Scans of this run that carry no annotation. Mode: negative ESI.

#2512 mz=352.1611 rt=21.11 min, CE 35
strong (>30%): 307.9848
medium (5-30%): 306.0752 162.9555
weak (<5%): 309.2132 261.9835 186.0948 161.8214

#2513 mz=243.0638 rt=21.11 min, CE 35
strong (>30%): 200.2449 181.1758 225.0562 183.0833 171.0769 199.2266

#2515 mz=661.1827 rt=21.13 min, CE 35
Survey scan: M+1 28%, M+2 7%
strong (>30%): 629.2720 471.2346 585.2979
medium (5-30%): 643.4001 513.2997 567.3388 601.2253 619.3432 453.2573
weak (<5%): 495.2524 411.2675 611.2513 435.2592 569.2630

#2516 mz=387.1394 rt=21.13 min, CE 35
strong (>30%): 341.1854
medium (5-30%): 225.0890 153.0580 340.3409 267.0968 339.2203 197.0766

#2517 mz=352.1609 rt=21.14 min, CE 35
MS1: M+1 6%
strong (>30%): 308.0471
medium (5-30%): 306.1036
weak (<5%): 308.9510 162.9728

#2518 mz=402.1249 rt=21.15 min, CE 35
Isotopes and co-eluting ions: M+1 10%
strong (>30%): 355.9988 221.9471 373.9576 384.2011
medium (5-30%): 366.0148 292.1569 357.8357 291.2625

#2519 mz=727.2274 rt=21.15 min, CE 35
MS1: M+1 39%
strong (>30%): 387.1799
medium (5-30%): 384.2978 383.4041
weak (<5%): 267.2457 225.0443

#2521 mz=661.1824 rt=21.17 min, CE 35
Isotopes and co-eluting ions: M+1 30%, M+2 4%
strong (>30%): 629.3314 471.2437 585.3002
medium (5-30%): 643.3401 513.2997 601.2579 567.2599 453.2456 619.3690 495.2386
weak (<5%): 411.3309 525.3219 611.3360 435.2644

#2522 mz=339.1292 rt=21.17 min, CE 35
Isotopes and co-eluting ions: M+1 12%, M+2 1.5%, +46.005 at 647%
strong (>30%): 207.0810
medium (5-30%): 208.0678 160.9921

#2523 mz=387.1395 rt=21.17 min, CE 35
strong (>30%): 341.2047
medium (5-30%): 340.3159 153.0512 224.9956 339.1834
weak (<5%): 197.0507 267.1327

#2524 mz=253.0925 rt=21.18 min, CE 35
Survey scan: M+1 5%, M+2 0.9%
strong (>30%): 209.0132 227.0772 170.9769
medium (5-30%): 211.0825 165.0046 180.8651 236.9122 133.1099 114.9151 167.1728 239.2985 169.0809 221.0237
weak (<5%): 207.0903

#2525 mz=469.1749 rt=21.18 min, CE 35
strong (>30%): 339.2283 423.0431 384.9621 383.1891
medium (5-30%): 340.2852 320.0320 362.2293 424.9386 422.0161 321.1823 216.9559 240.9687 260.9303 346.2091

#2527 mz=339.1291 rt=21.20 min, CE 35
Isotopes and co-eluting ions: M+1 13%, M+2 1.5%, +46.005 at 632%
strong (>30%): 207.1060
medium (5-30%): 208.0734 160.9971

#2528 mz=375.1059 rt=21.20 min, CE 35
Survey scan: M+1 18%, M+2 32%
strong (>30%): 339.2275
weak (<5%): 287.1597

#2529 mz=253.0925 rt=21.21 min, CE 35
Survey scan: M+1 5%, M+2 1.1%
strong (>30%): 209.1652 170.9429
medium (5-30%): 237.1539 226.9870 210.9787 183.0895 208.0242 98.9338 166.9553 97.9104 193.0806 152.9811
weak (<5%): 166.0396 128.1639

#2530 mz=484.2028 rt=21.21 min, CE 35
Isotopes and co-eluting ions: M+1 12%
strong (>30%): 339.2628 144.0403
medium (5-30%): 396.0482 438.2294 466.2208
weak (<5%): 475.1889

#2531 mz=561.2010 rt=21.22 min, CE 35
strong (>30%): 221.0982
medium (5-30%): 322.1479 450.2489 514.8915 477.0250 429.1932
weak (<5%): 439.4725 479.1506 338.9385 417.6897 385.9818 307.9427 431.9479 542.9238

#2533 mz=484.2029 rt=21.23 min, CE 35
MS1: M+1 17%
strong (>30%): 339.2755 143.9652
weak (<5%): 465.9760 438.1769 396.4231

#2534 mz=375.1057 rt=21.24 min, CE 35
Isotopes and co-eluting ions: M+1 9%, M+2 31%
strong (>30%): 339.2410
weak (<5%): 248.8248 313.0977 178.8383

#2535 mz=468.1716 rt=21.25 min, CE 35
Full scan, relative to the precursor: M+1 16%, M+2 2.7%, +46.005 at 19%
strong (>30%): 422.9265 339.2146 384.9336 340.2632
medium (5-30%): 321.1703 383.1953 261.0768 217.0451 349.1569 362.1417 425.2210 333.0776 219.2311 346.2020

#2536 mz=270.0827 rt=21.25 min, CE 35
strong (>30%): 224.0098 226.0738
medium (5-30%): 202.2140 251.0569 183.0442 182.1829 151.8943 128.1300 119.1606 228.1344 252.1000 222.8886 192.1882 151.0793

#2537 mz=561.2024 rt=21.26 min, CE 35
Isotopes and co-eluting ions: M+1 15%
strong (>30%): 221.0834
medium (5-30%): 439.3265 543.2156 534.2712 418.2379
weak (<5%): 429.0061 399.2806 335.8448 423.2292

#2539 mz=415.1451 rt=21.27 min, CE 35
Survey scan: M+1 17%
strong (>30%): 323.2177 369.2516 339.3384 287.7925 285.2744
medium (5-30%): 370.8980 299.2290 202.9584 319.9427 174.8606

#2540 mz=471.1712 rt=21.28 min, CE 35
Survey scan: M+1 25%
strong (>30%): 425.0349 387.1549
medium (5-30%): 341.2252 385.1048 262.9379 339.1220 424.3661 383.3223
weak (<5%): 376.2020 453.4276 342.3205 427.2574 309.1435 254.1470

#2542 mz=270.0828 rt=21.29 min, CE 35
strong (>30%): 224.1435 226.1765 225.2479 223.1404 214.0938
medium (5-30%): 235.8896 255.1691 202.1133 212.8867

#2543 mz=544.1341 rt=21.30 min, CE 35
strong (>30%): 526.4324 354.0930 203.9410 424.4036 414.1575 480.3314 271.1895
medium (5-30%): 371.3854 399.1707 339.4200 527.2759 412.9841 412.3248

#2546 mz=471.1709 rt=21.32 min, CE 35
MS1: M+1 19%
strong (>30%): 387.0226 425.0789
medium (5-30%): 341.1588 342.1808 339.2138 453.0728 411.0547 272.0930 385.1759
weak (<5%): 394.3101 306.1431 155.1354 241.0912 384.2008

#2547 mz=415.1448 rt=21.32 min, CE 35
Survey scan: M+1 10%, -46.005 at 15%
strong (>30%): 369.2676 206.2434 193.0515 323.1851 353.2096
medium (5-30%): 307.2676 397.1487 226.0806

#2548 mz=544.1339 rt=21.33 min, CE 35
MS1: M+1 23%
strong (>30%): 399.2351 202.0009 526.1108 221.9437 498.1353
medium (5-30%): 304.2239 444.2784 335.1823 460.2902 253.2386 422.1494 349.9698

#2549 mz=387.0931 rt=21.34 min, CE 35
strong (>30%): 341.1782
medium (5-30%): 340.3088 225.0061 153.0725 267.1479
weak (<5%): 339.1593 197.0034 137.9131

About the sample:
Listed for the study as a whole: Petroselinum crispum, blank sample
Acquired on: LTQ-FT (Thermo Fisher Scientific)
This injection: cultivar: Paramount; tissue: shoot; treatment: cultivation shelf grown; organism: Petroselinum crispum
Study: LC-MS analysis of parsley
